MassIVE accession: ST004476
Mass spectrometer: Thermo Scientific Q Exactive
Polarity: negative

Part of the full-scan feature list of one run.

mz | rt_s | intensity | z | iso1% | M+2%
91.022 | 66 | 5.7e5 | - | - | -
489.277 | 67 | 1.1e6 | 1 | 31 | -
695.312 | 67 | 5.0e5 | 1 | 38 | -
343.170 | 67 | 4.8e5 | 1 | 23 | -
165.041 | 68 | 2.1e7 | 1 | 4 | 7
417.322 | 68 | 2.0e7 | 1 | 23 | 3
473.282 | 68 | 3.0e6 | 1 | 30 | 5
149.009 | 68 | 2.8e6 | 1 | 3 | 8
91.022 | 68 | 2.2e6 | - | - | -
166.040 | 68 | 2.1e6 | - | - | -
387.097 | 68 | 1.1e6 | 1 | 27 | 21
420.297 | 68 | 6.9e5 | 1 | 25 | -
393.277 | 68 | 6.0e5 | 1 | 24 | 35
116.929 | 68 | 5.4e5 | - | - | -
313.078 | 68 | 2.2e7 | 1 | 5 | 13
314.078 | 68 | 3.8e6 | 1 | 8 | 11
93.001 | 68 | 9.9e5 | - | - | -
389.047 | 68 | 7.6e5 | - | - | -
388.156 | 68 | 6.7e5 | 1 | 29 | -
389.291 | 69 | 2.0e8 | 1 | 23 | 2
365.246 | 69 | 5.0e6 | 1 | 18 | 31
392.265 | 69 | 2.9e6 | 1 | 22 | -
375.275 | 69 | 2.0e6 | 1 | 21 | -
309.174 | 69 | 1.6e6 | 1 | 16 | 96
433.317 | 69 | 1.2e6 | 1 | 22 | -
389.042 | 69 | 1.1e6 | 1 | 24 | -
361.187 | 69 | 9.3e5 | 1 | 15 | -
371.066 | 69 | 8.7e5 | 1 | 17 | 21
431.301 | 69 | 8.1e5 | 1 | 24 | -
293.179 | 69 | 6.2e5 | 1 | 20 | -
339.200 | 69 | 5.7e5 | 1 | 19 | -
265.148 | 69 | 4.1e6 | 1 | 11 | 5
361.260 | 69 | 1.8e6 | 1 | 23 | -
359.048 | 69 | 1.3e6 | 1 | 19 | 16
325.184 | 69 | 1.3e6 | 1 | 19 | -
447.064 | 69 | 1.1e6 | 1 | 33 | 23
353.200 | 69 | 6.7e5 | 1 | 19 | -
259.064 | 69 | 5.1e5 | - | - | -
239.060 | 70 | 5.7e7 | 1 | 6 | 10
223.028 | 70 | 1.8e7 | 1 | 5 | 9
473.218 | 70 | 1.1e7 | 1 | 26 | 4
240.059 | 70 | 8.5e6 | 1 | 6 | 6
146.966 | 70 | 4.6e6 | - | - | -
297.047 | 70 | 3.0e6 | 1 | 5 | 12
373.045 | 70 | 2.0e6 | 1 | 24 | 15
299.081 | 70 | 1.8e6 | 1 | 6 | 8
403.270 | 70 | 1.0e6 | 1 | 25 | -
463.327 | 70 | 9.8e5 | 1 | 20 | -
389.537 | 70 | 9.1e5 | 1 | 23 | -
305.215 | 70 | 7.7e5 | 1 | 14 | -
315.058 | 70 | 6.6e5 | - | - | -
297.153 | 70 | 6.4e5 | 1 | 14 | -
298.047 | 70 | 5.1e5 | - | - | -
224.028 | 71 | 2.8e6 | 1 | 4 | 7
291.200 | 71 | 2.8e6 | 1 | 17 | -
315.137 | 71 | 6.1e5 | - | - | -
277.184 | 72 | 6.5e6 | 1 | 14 | 4
327.233 | 72 | 1.7e7 | 1 | 25 | 2
331.264 | 72 | 2.1e6 | 1 | 24 | -
98.949 | 72 | 1.6e6 | - | - | -
613.541 | 72 | 9.5e5 | 1 | 38 | -
313.119 | 72 | 5.4e5 | - | - | -
100.946 | 72 | 4.8e5 | - | - | -
402.020 | 72 | 4.7e5 | - | - | -
283.264 | 73 | 4.1e7 | 1 | 19 | 2
303.233 | 73 | 2.4e7 | 1 | 21 | 2
281.248 | 73 | 1.2e7 | 1 | 20 | -
329.248 | 73 | 4.9e6 | 1 | 24 | -
299.026 | 73 | 2.3e6 | - | - | -
305.248 | 73 | 2.2e6 | 1 | 19 | -
307.264 | 73 | 7.4e5 | 1 | 22 | -
343.285 | 73 | 6.6e5 | 1 | 24 | -
255.233 | 73 | 4.7e7 | 1 | 17 | 1
279.233 | 73 | 1.2e7 | 1 | 19 | -
301.217 | 73 | 7.8e6 | 1 | 21 | -
225.062 | 73 | 4.2e6 | - | - | -
454.188 | 73 | 1.4e6 | 1 | 28 | -
241.039 | 73 | 1.3e6 | - | - | -
585.509 | 73 | 1.1e6 | 1 | 42 | -
451.214 | 73 | 9.3e5 | 1 | 29 | -
315.254 | 73 | 9.2e5 | - | - | -
225.008 | 73 | 7.4e5 | - | - | -
269.248 | 73 | 4.7e5 | - | - | -
293.176 | 74 | 2.7e6 | 1 | 18 | -
554.346 | 74 | 1.7e6 | 1 | 30 | -
582.377 | 74 | 1.5e6 | 1 | 30 | -
144.045 | 74 | 1.3e6 | - | - | -
253.217 | 74 | 1.0e6 | - | - | -
602.346 | 74 | 1.0e6 | - | - | -
297.243 | 74 | 8.9e5 | - | - | -
269.212 | 74 | 7.5e5 | 1 | 18 | -
227.202 | 74 | 6.7e5 | - | - | -
578.346 | 74 | 5.6e5 | - | - | -
239.129 | 74 | 5.4e5 | - | - | -
271.228 | 74 | 5.1e5 | - | - | -
242.176 | 75 | 7.5e6 | 1 | 13 | -
269.139 | 75 | 8.2e5 | - | - | -
244.137 | 75 | 7.9e5 | - | - | -
172.991 | 75 | 7.3e5 | - | - | -
253.144 | 75 | 6.5e5 | - | - | -
514.284 | 75 | 5.8e5 | 1 | 29 | -
211.097 | 75 | 4.9e5 | - | - | -
228.160 | 75 | 6.6e5 | 1 | 13 | -
159.066 | 76 | 5.1e5 | - | - | -
136.863 | 76 | 4.8e5 | - | - | -
83.025 | 76 | 3.1e6 | 1 | 3 | -
134.865 | 76 | 8.8e5 | - | - | -
217.003 | 77 | 5.6e6 | 1 | 7 | 1
201.025 | 77 | 3.3e6 | 1 | 6 | 14
123.902 | 77 | 3.0e6 | - | - | -
125.900 | 77 | 1.1e6 | - | - | -
125.899 | 77 | 7.7e5 | - | - | -
174.992 | 77 | 7.2e5 | - | - | -
158.939 | 77 | 5.4e5 | - | - | -
406.167 | 77 | 4.8e5 | 1 | 29 | -
96.970 | 78 | 7.9e5 | - | - | -
314.946 | 78 | 6.8e5 | - | - | -
146.908 | 78 | 6.7e5 | - | - | -
155.874 | 78 | 6.3e5 | - | - | -
105.989 | 80 | 8.1e6 | - | - | -
119.035 | 88 | 2.5e7 | 1 | 5 | 1
126.905 | 89 | 1.3e6 | - | - | -
248.023 | 90 | 1.8e6 | 1 | 7 | 4
143.991 | 95 | 6.1e5 | - | - | -
85.999 | 103 | 1.3e7 | 1 | 1 | -
231.943 | 111 | 5.1e5 | - | - | -
209.949 | 111 | 7.8e6 | 1 | 13 | 14
245.895 | 111 | 3.9e6 | - | - | -
247.892 | 112 | 5.1e5 | - | - | -
243.899 | 113 | 1.0e7 | - | - | -
244.897 | 113 | 8.9e5 | 1 | 20 | 16
181.135 | 113 | 8.6e5 | - | - | -
124.984 | 113 | 7.2e5 | - | - | -
241.899 | 113 | 4.8e5 | - | - | -
283.264 | 113 | 1.9e7 | 1 | 19 | 1
269.248 | 113 | 9.9e5 | 1 | 16 | -
281.248 | 113 | 9.2e5 | 1 | 19 | -
241.156 | 113 | 7.4e5 | 1 | 13 | -
299.201 | 113 | 4.7e5 | 1 | 18 | -
255.233 | 114 | 2.8e7 | 1 | 17 | 1
146.966 | 114 | 9.1e6 | - | - | -
315.254 | 114 | 6.5e5 | 1 | 18 | 24
265.075 | 114 | 8.6e5 | - | - | -
241.217 | 114 | 7.2e5 | 1 | 14 | -
406.167 | 115 | 3.6e7 | 1 | 26 | 3
293.176 | 115 | 7.2e6 | 1 | 18 | -
248.023 | 115 | 3.2e6 | 1 | 7 | 3
95.025 | 115 | 2.8e6 | 1 | 5 | -
582.377 | 115 | 2.5e6 | 1 | 29 | 4
602.346 | 115 | 1.7e6 | 1 | 26 | 4
199.170 | 115 | 1.6e6 | 1 | 13 | -
157.123 | 115 | 1.5e6 | 1 | 9 | -
356.171 | 115 | 1.3e6 | - | - | -
253.144 | 115 | 1.2e6 | 1 | 15 | -
269.212 | 115 | 1.2e6 | 1 | 15 | -
227.202 | 115 | 1.1e6 | 1 | 15 | -
430.390 | 115 | 9.5e5 | 1 | 23 | -
578.346 | 115 | 9.1e5 | 1 | 27 | -
297.243 | 115 | 9.0e5 | 1 | 20 | -
224.165 | 115 | 8.8e5 | 1 | 16 | -
271.228 | 115 | 6.6e5 | 1 | 15 | -
236.105 | 115 | 6.2e5 | - | - | -
241.073 | 115 | 5.8e5 | - | - | -
402.359 | 115 | 5.5e5 | 1 | 24 | -
171.139 | 115 | 5.5e5 | 1 | 11 | -
480.309 | 115 | 5.1e5 | 1 | 31 | -
580.362 | 115 | 5.0e5 | 1 | 38 | -
213.150 | 115 | 4.7e5 | - | - | -
221.155 | 115 | 4.6e5 | - | - | -
554.346 | 115 | 3.4e6 | 1 | 23 | 4
202.091 | 115 | 1.2e6 | - | - | -
193.108 | 115 | 5.5e5 | - | - | -
211.097 | 115 | 4.6e5 | - | - | -
512.268 | 116 | 7.1e5 | 1 | 30 | -
514.284 | 117 | 2.0e6 | 1 | 27 | 3
83.025 | 118 | 1.8e6 | - | - | -
159.030 | 118 | 6.3e5 | 1 | 7 | -
242.176 | 119 | 1.1e6 | 1 | 15 | -
248.997 | 120 | 6.4e5 | 1 | 9 | -
201.025 | 120 | 6.4e5 | 1 | 13 | 15
217.003 | 120 | 1.0e6 | - | - | -
80.917 | 124 | 3.0e6 | - | - | -
78.919 | 124 | 2.7e6 | - | - | -
140.919 | 124 | 1.2e6 | - | - | -
142.917 | 124 | 1.2e6 | - | - | -
192.066 | 127 | 5.9e5 | 1 | 9 | -
253.031 | 142 | 4.7e5 | 1 | 7 | -
168.066 | 143 | 4.7e6 | - | - | -
150.056 | 143 | 6.9e5 | - | - | -
254.015 | 144 | 1.2e6 | 1 | 6 | -
87.009 | 145 | 1.5e6 | - | - | -
243.899 | 147 | 1.1e6 | - | - | -
119.947 | 147 | 8.5e5 | - | - | -
187.861 | 147 | 4.6e5 | - | - | -
132.868 | 148 | 6.1e5 | - | - | -
71.013 | 149 | 2.6e6 | 1 | 4 | -
197.808 | 151 | 6.6e6 | 1 | 2 | 49
195.811 | 151 | 5.3e6 | - | - | -
123.902 | 151 | 7.0e5 | - | - | -
201.802 | 151 | 6.8e5 | - | - | -
155.866 | 151 | 5.1e5 | - | - | -
209.949 | 151 | 3.2e7 | 1 | 13 | 14
96.970 | 151 | 6.5e6 | 1 | 1 | 38
134.895 | 151 | 3.7e6 | - | - | -
226.996 | 151 | 2.8e6 | 1 | 6 | 33
160.842 | 151 | 2.6e6 | 1 | 3 | 99
142.998 | 151 | 2.5e6 | 1 | 5 | -
208.986 | 151 | 2.0e6 | 1 | 6 | 34
226.012 | 151 | 1.2e6 | 1 | 6 | 34
136.892 | 151 | 1.2e6 | - | - | -
153.869 | 151 | 8.6e5 | - | - | -
164.836 | 151 | 7.4e5 | 1 | 20 | 55
189.861 | 151 | 6.9e5 | - | - | -
329.085 | 151 | 5.6e5 | 1 | 11 | -
182.930 | 152 | 8.8e6 | 1 | 12 | 48
164.839 | 152 | 1.5e6 | - | - | -
302.066 | 153 | 3.0e6 | 1 | 9 | 31
162.842 | 153 | 1.7e6 | - | - | -
166.835 | 153 | 6.1e5 | - | - | -
155.911 | 154 | 1.8e6 | 1 | 13 | 78
279.039 | 155 | 1.2e6 | 1 | 9 | 29
125.946 | 172 | 6.2e5 | - | - | -
142.973 | 173 | 3.9e6 | - | - | -
195.976 | 173 | 3.7e6 | - | - | -
193.979 | 173 | 2.8e6 | - | - | -
87.973 | 173 | 2.0e6 | - | - | -
197.973 | 173 | 1.8e6 | - | - | -
329.483 | 173 | 6.6e5 | - | - | -
248.979 | 173 | 5.9e5 | - | - | -
328.484 | 173 | 5.7e5 | - | - | -
301.983 | 173 | 5.6e5 | - | - | -
356.983 | 173 | 5.0e5 | - | - | -
70.946 | 174 | 4.7e6 | - | - | -
140.976 | 174 | 3.9e6 | - | - | -
72.943 | 174 | 3.7e6 | - | - | -
89.970 | 174 | 1.5e6 | - | - | -
144.970 | 174 | 1.3e6 | - | - | -
74.940 | 174 | 7.5e5 | - | - | -
123.949 | 174 | 6.4e5 | - | - | -
462.990 | 174 | 5.3e5 | 1 | 33 | 74
330.481 | 174 | 5.0e5 | - | - | -
303.980 | 174 | 4.8e5 | - | - | -
128.035 | 179 | 9.5e5 | 1 | 6 | -
100.023 | 179 | 7.8e5 | 1 | 5 | 7
144.012 | 179 | 6.1e5 | 1 | 6 | 5
101.024 | 180 | 1.2e6 | 1 | 5 | -
132.012 | 184 | 5.6e5 | 1 | 5 | 5
157.037 | 185 | 5.6e5 | - | - | -
182.930 | 185 | 4.0e6 | 1 | 12 | 47
162.842 | 185 | 1.8e6 | - | - | -
155.911 | 185 | 1.4e6 | 1 | 15 | 78
164.839 | 186 | 1.5e6 | - | - | -
166.835 | 186 | 6.8e5 | - | - | -
209.949 | 187 | 6.4e6 | 1 | 12 | 13
216.981 | 187 | 2.4e6 | 1 | 8 | 4
92.928 | 187 | 1.7e6 | - | - | -
94.925 | 187 | 1.2e6 | - | - | -
96.970 | 188 | 6.1e6 | 1 | 1 | 38
134.895 | 188 | 3.3e6 | - | - | -
226.996 | 188 | 1.4e6 | 1 | 6 | 33
136.892 | 188 | 1.1e6 | - | - | -
119.947 | 188 | 1.1e6 | - | - | -
142.998 | 188 | 9.8e5 | 1 | 6 | -
208.986 | 188 | 7.6e5 | 1 | 7 | 33
226.012 | 188 | 6.2e5 | - | - | -
197.808 | 189 | 6.3e6 | 1 | 2 | 47
195.811 | 189 | 5.1e6 | - | - | -
160.842 | 189 | 3.2e6 | 1 | 2 | 96
164.836 | 189 | 1.0e6 | - | - | -
132.868 | 189 | 8.1e5 | - | - | -
153.869 | 189 | 7.7e5 | - | - | -
201.802 | 189 | 6.1e5 | - | - | -
155.866 | 189 | 5.2e5 | - | - | -
203.082 | 194 | 3.1e6 | 1 | 12 | -
112.986 | 194 | 1.5e6 | - | - | -
164.072 | 195 | 2.0e7 | 1 | 10 | -
147.045 | 195 | 5.3e5 | - | - | -
582.199 | 196 | 6.5e5 | 1 | 31 | 6
123.902 | 197 | 1.1e6 | - | - | -
217.003 | 200 | 7.6e5 | - | - | -
141.017 | 205 | 1.2e7 | - | - | -
111.020 | 205 | 4.8e5 | 1 | 6 | -
89.024 | 208 | 1.3e7 | 1 | 4 | 1
103.040 | 208 | 7.2e6 | 1 | 5 | -
142.020 | 208 | 5.4e5 | - | - | -
209.949 | 213 | 2.1e6 | 1 | 12 | 14
126.905 | 215 | 4.9e5 | - | - | -
189.040 | 215 | 2.1e6 | - | - | -
126.905 | 220 | 5.2e5 | - | - | -
118.005 | 221 | 1.1e6 | - | - | -
218.103 | 223 | 7.8e6 | 1 | 10 | 1
281.099 | 223 | 4.9e6 | 1 | 10 | -
126.905 | 227 | 5.2e5 | - | - | -
151.026 | 234 | 4.9e5 | 1 | 6 | 5
130.040 | 234 | 4.8e5 | - | - | -
126.905 | 235 | 5.5e5 | - | - | -
146.966 | 236 | 7.0e6 | - | - | -
160.061 | 236 | 6.9e5 | 1 | 8 | -
130.087 | 237 | 5.3e7 | 1 | 7 | -
148.044 | 237 | 4.2e6 | 1 | 7 | 5
116.035 | 240 | 7.8e5 | - | - | -
130.135 | 240 | 4.6e5 | - | - | -
128.035 | 243 | 8.4e6 | 1 | 6 | 6
254.981 | 243 | 3.3e6 | 1 | 6 | 4
146.046 | 243 | 5.4e5 | - | - | -
237.091 | 243 | 2.9e6 | 1 | 8 | 4
349.080 | 243 | 5.7e5 | - | - | -
187.072 | 246 | 1.9e6 | - | - | -
360.071 | 247 | 4.8e5 | 1 | 12 | -
124.007 | 248 | 3.5e7 | 1 | 0 | 5
337.044 | 248 | 1.7e6 | 1 | 10 | 2
249.022 | 248 | 1.3e6 | 1 | 4 | 9
125.011 | 248 | 7.7e5 | - | - | -
231.098 | 248 | 6.3e5 | - | - | -
94.981 | 249 | 1.5e6 | - | - | -
119.976 | 251 | 1.1e6 | - | - | -
271.004 | 252 | 1.1e6 | - | - | -
119.017 | 252 | 7.2e5 | - | - | -
82.030 | 252 | 5.0e5 | - | - | -
85.999 | 253 | 6.8e6 | - | - | -
115.004 | 253 | 9.2e5 | - | - | -
216.099 | 254 | 7.4e5 | 1 | 9 | -
180.088 | 254 | 9.6e5 | 1 | 6 | -
256.236 | 260 | 4.9e5 | - | - | -
155.002 | 260 | 3.0e6 | 1 | 3 | -
283.264 | 260 | 1.8e6 | 1 | 20 | -
157.123 | 263 | 7.6e5 | - | - | -
255.233 | 264 | 3.0e6 | - | - | -
73.029 | 264 | 1.0e6 | 1 | 4 | -
181.134 | 264 | 5.1e5 | - | - | -
176.093 | 265 | 3.5e6 | 1 | 8 | -
181.070 | 269 | 4.7e5 | - | - | -
180.066 | 270 | 4.4e6 | - | - | -
146.966 | 297 | 4.8e6 | - | - | -
208.985 | 297 | 1.1e6 | - | - | -
123.989 | 301 | 6.3e5 | - | - | -
119.017 | 303 | 7.8e5 | - | - | -
209.949 | 307 | 1.0e6 | 1 | 12 | 13
242.176 | 312 | 1.9e6 | 1 | 14 | -
222.135 | 312 | 1.8e6 | 1 | 9 | -
96.970 | 313 | 7.0e5 | - | - | -
116.072 | 314 | 1.9e7 | 1 | 6 | -
121.031 | 315 | 1.2e6 | - | - | -
132.868 | 315 | 9.4e5 | - | - | -
125.900 | 315 | 7.6e5 | - | - | -
157.087 | 315 | 6.8e5 | - | - | -
134.865 | 316 | 5.0e5 | - | - | -
121.030 | 318 | 2.5e6 | - | - | -
83.025 | 318 | 2.0e6 | 1 | 4 | -
119.017 | 318 | 6.2e5 | - | - | -
123.902 | 318 | 2.0e6 | 1 | 1 | 26
234.976 | 321 | 4.7e5 | - | - | -
128.035 | 321 | 6.7e5 | 1 | 6 | -
119.017 | 323 | 6.0e5 | - | - | -
119.017 | 326 | 5.3e5 | - | - | -
105.989 | 328 | 1.1e7 | - | - | -
71.013 | 333 | 1.0e6 | - | - | -
217.003 | 336 | 1.9e6 | - | - | -
359.119 | 338 | 2.0e6 | 1 | 12 | -
239.077 | 339 | 9.9e6 | 1 | 9 | -
113.025 | 339 | 1.9e6 | 1 | 6 | -
161.045 | 339 | 1.3e6 | - | - | -
242.052 | 340 | 2.2e7 | 1 | 7 | -
179.056 | 340 | 1.5e7 | 1 | 7 | 1
101.024 | 340 | 1.4e6 | - | - | -
71.013 | 340 | 1.2e6 | - | - | -
143.035 | 340 | 7.7e5 | 1 | 9 | -
367.105 | 342 | 1.9e6 | 1 | 12 | -
215.033 | 344 | 5.3e6 | 1 | 6 | 32
92.975 | 351 | 7.0e5 | - | - | -
132.868 | 353 | 6.4e5 | - | - | -
126.905 | 353 | 5.2e5 | - | - | -
263.097 | 355 | 3.4e6 | 1 | 13 | 4
119.017 | 355 | 8.9e5 | - | - | -
147.068 | 355 | 5.9e5 | - | - | -
156.926 | 355 | 1.2e6 | - | - | -
143.970 | 357 | 6.6e5 | - | - | -
336.971 | 357 | 6.6e5 | - | - | -
92.975 | 357 | 5.8e5 | - | - | -
142.975 | 357 | 1.8e6 | 1 | 4 | 9
408.911 | 357 | 5.9e5 | - | - | -
156.991 | 358 | 4.6e8 | 1 | 4 | 8
254.968 | 358 | 2.9e7 | 1 | 6 | 14
352.945 | 358 | 2.0e7 | 1 | 8 | 22
450.922 | 358 | 5.6e6 | 1 | 10 | 26
548.898 | 358 | 1.6e6 | 1 | 13 | 38
310.934 | 358 | 9.4e5 | 1 | 6 | 22
646.875 | 358 | 5.6e5 | 1 | 15 | 39
132.946 | 359 | 2.5e6 | 1 | 2 | 32
159.965 | 359 | 5.6e5 | - | - | -
157.054 | 360 | 3.6e6 | 1 | 5 | -
143.970 | 360 | 6.3e5 | - | - | -
120.039 | 361 | 1.1e6 | - | - | -
156.927 | 363 | 2.2e6 | - | - | -
179.038 | 364 | 1.3e6 | 1 | 5 | -
119.017 | 364 | 1.1e6 | - | - | -
147.946 | 364 | 4.7e5 | 1 | 12 | 49
156.928 | 365 | 1.0e6 | - | - | -
126.905 | 365 | 6.3e5 | - | - | -
85.999 | 367 | 2.9e6 | - | - | -
